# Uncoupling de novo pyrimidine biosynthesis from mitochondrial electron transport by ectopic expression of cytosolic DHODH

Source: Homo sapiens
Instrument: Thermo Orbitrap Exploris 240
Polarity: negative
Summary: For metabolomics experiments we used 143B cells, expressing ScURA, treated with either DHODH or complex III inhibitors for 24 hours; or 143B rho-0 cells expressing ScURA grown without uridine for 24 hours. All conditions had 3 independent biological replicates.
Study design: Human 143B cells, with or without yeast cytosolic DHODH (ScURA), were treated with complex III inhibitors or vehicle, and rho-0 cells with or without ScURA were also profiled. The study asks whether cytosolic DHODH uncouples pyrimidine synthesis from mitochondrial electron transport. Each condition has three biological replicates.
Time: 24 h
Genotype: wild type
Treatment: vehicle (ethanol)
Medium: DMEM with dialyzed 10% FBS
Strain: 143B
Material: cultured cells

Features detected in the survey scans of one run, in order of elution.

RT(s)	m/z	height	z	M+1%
1201	325.185	2.0e5	-	-
1202	221.155	1.2e5	-	-
1204	377.982	1.7e5	-	-
1205	205.160	2.1e5	-	-
1206	85.030	2.6e5	-	-
1207	185.118	2.1e5	-	-
1207	269.249	2.0e5	-	-
1208	157.087	2.0e5	-	-
1209	128.997	3.2e5	-	-
1210	400.867	5.5e5	-	-
1210	213.150	1.6e5	-	-
1213	185.155	1.6e5	-	-
1214	325.184	2.3e5	-	-
1214	350.869	2.1e5	-	-
1215	60.986	5.7e5	-	-
1215	61.000	5.7e5	-	-
1215	89.024	3.3e5	-	-
1216	162.982	2.9e5	-	-
1216	440.860	2.9e5	-	-
1216	89.043	2.4e5	-	-
1217	237.134	2.3e5	-	-
1218	60.986	7.8e5	-	-
1218	129.056	2.1e5	-	-
1219	101.024	2.7e5	-	-
1220	115.076	2.5e5	-	-
1220	269.249	1.9e5	-	-
1220	310.878	1.7e5	-	-
1221	60.009	3.2e5	-	-
1221	224.916	2.0e5	-	-
1224	184.968	1.7e5	-	-
1225	199.134	1.4e5	-	-
1227	140.978	2.9e5	-	-
1227	80.012	2.1e5	-	-
1227	325.184	2.0e5	-	-
1228	60.986	6.9e5	-	-
1228	94.981	5.5e5	-	-
1229	157.087	1.6e5	-	-
1230	311.169	2.2e5	-	-
1230	350.869	1.9e5	-	-
1230	178.903	1.3e5	-	-
1231	87.009	1.5e5	-	-
1232	60.991	9.1e5	-	-
1233	61.000	4.1e5	-	-
1234	169.098	2.5e5	-	-
1234	115.076	1.3e5	-	-
1234	68.996	1.2e5	-	-
1235	85.030	2.8e5	-	-
1236	281.249	2.6e5	-	-
1236	166.994	1.7e5	-	-
1237	312.914	3.1e5	-	-
1238	185.118	2.1e5	-	-
1239	122.968	3.7e5	-	-
1239	204.913	2.3e5	-	-
1240	244.906	2.9e5	-	-
1241	102.064	1.3e5	-	-
1242	311.169	2.1e5	-	-
1242	310.878	1.8e5	-	-
1243	224.916	1.9e5	-	-
1245	268.924	1.8e5	-	-
1246	377.982	2.1e5	-	-
1248	205.160	2.1e5	-	-
1248	166.994	1.9e5	-	-
1249	162.982	1.9e5	-	-
1249	131.071	1.4e5	-	-
1250	143.108	1.5e5	-	-
1250	255.237	2.2e5	-	-
1250	89.043	2.2e5	-	-
1250	297.244	2.1e5	-	-
1252	171.139	4.1e5	-	-
1254	224.166	1.6e5	-	-
1255	440.860	1.7e5	-	-
1255	102.064	1.2e5	-	-
1256	293.176	3.2e5	-	-
1256	143.071	1.2e5	-	-
1257	171.103	3.9e5	-	-
1257	297.244	1.9e5	-	-
1259	61.000	7.0e5	-	-
1260	60.986	6.9e5	-	-
1261	178.903	1.8e5	-	-
1261	61.011	1.3e5	-	-
1262	157.123	2.9e5	-	-
1263	60.009	2.0e5	-	-
1264	281.249	2.3e5	-	-
1266	206.047	2.7e5	-	-
1266	325.184	1.7e5	-	-
1267	68.996	2.2e5	-	-
1267	268.924	1.6e5	-	-
1270	226.864	5.3e5	-	-
1270	169.098	2.4e5	-	-
1271	85.030	3.0e5	-	-
1273	84.009	3.3e5	-	-
1273	205.160	2.3e5	-	-
1274	290.029	2.2e5	-	-
1275	162.960	5.0e5	-	-
1275	157.087	1.9e5	-	-
1275	269.249	1.6e5	-	-
1276	89.043	2.0e5	-	-
1277	112.986	9.6e5	-	-
1278	235.121	3.6e5	-	-
1278	325.184	2.5e5	-	-
1279	129.056	2.6e5	-	-
1279	143.071	1.7e5	-	-
1280	162.982	2.3e5	-	-
1281	61.007	1.7e5	-	-
1282	312.914	2.3e5	-	-
1283	60.986	6.9e5	-	-
1283	178.903	1.6e5	-	-
1283	299.026	1.5e5	-	-
1285	268.924	1.9e5	-	-
1286	226.862	5.3e5	-	-
1286	199.170	5.2e5	-	-
1286	297.244	2.9e5	-	-
1286	204.913	2.3e5	-	-
1286	221.155	1.6e5	-	-
1286	238.128	1.4e5	-	-
1287	87.009	2.2e5	-	-
1287	269.249	1.9e5	-	-
1289	115.076	2.3e5	-	-
1289	165.041	2.0e5	-	-
1295	205.160	1.9e5	-	-
1295	61.007	1.6e5	-	-
1296	237.124	9.4e5	-	-
1296	377.982	2.3e5	-	-
1296	213.186	1.7e5	-	-
1299	290.029	2.3e5	-	-
1301	117.019	2.6e5	-	-
1301	199.000	2.6e5	-	-
1302	226.864	5.2e5	-	-
1302	157.087	1.4e5	-	-
1303	143.071	1.9e5	-	-
1303	96.009	1.5e5	-	-
1305	257.240	3.8e5	-	-
1305	169.098	2.0e5	-	-
1305	85.030	2.9e5	-	-
1305	140.978	2.8e5	-	-
1305	178.903	2.7e5	-	-
1306	61.000	7.0e5	-	-
1306	244.906	2.0e5	-	-
1307	146.966	3.5e5	-	-
1308	60.987	5.8e5	-	-
1308	205.160	2.2e5	-	-
1308	143.108	1.8e5	-	-
1309	112.986	9.9e5	-	-
1309	290.029	1.9e5	-	-
1310	311.169	2.3e5	-	-
1311	185.118	2.7e5	-	-
1311	68.996	2.0e5	-	-
1312	281.249	2.4e5	-	-
1312	237.134	2.0e5	-	-
1314	89.043	1.9e5	-	-
1314	224.166	1.6e5	-	-
1314	299.027	1.5e5	-	-
1315	312.914	2.4e5	-	-
1316	87.045	2.8e5	-	-
1318	269.249	2.1e5	-	-
1318	80.012	1.8e5	-	-
1318	98.967	1.8e5	-	-
1318	166.994	1.7e5	-	-
1319	162.960	4.8e5	-	-
1320	60.987	6.8e5	-	-
1320	61.000	5.5e5	-	-
1320	61.002	1.9e5	-	-
1321	131.071	1.8e5	-	-
1322	98.025	3.2e5	-	-
1323	157.087	1.7e5	-	-
1325	129.056	2.5e5	-	-
1325	87.009	1.6e5	-	-
1325	178.903	1.3e5	-	-
1326	281.161	1.3e5	-	-
1327	140.978	2.6e5	-	-
1328	226.862	5.4e5	-	-
1328	101.024	2.4e5	-	-
1329	162.960	4.0e5	-	-
1329	165.041	1.7e5	-	-
1330	199.170	4.8e5	-	-
1330	244.906	2.3e5	-	-
1331	182.964	7.6e5	-	-
1331	290.029	1.8e5	-	-
1331	143.071	1.7e5	-	-
1332	224.166	1.9e5	-	-
1334	128.997	2.7e5	-	-
1334	60.999	5.9e5	-	-
1334	400.867	1.7e5	-	-
1334	206.950	1.6e5	-	-
1334	60.968	1.3e5	-	-
1335	184.961	2.3e5	-	-
1336	226.865	3.8e5	-	-
1337	115.077	1.8e5	-	-
1338	311.169	1.6e5	-	-
1338	138.020	1.1e5	-	-
1339	290.029	2.1e5	-	-
1339	339.199	1.6e5	-	-
1340	143.108	1.9e5	-	-
1341	60.987	5.4e5	-	-
1341	162.960	5.0e5	-	-
1342	157.087	1.5e5	-	-
1343	241.217	2.6e5	-	-
1343	297.244	2.5e5	-	-
1343	89.043	2.0e5	-	-
1343	294.904	2.0e5	-	-
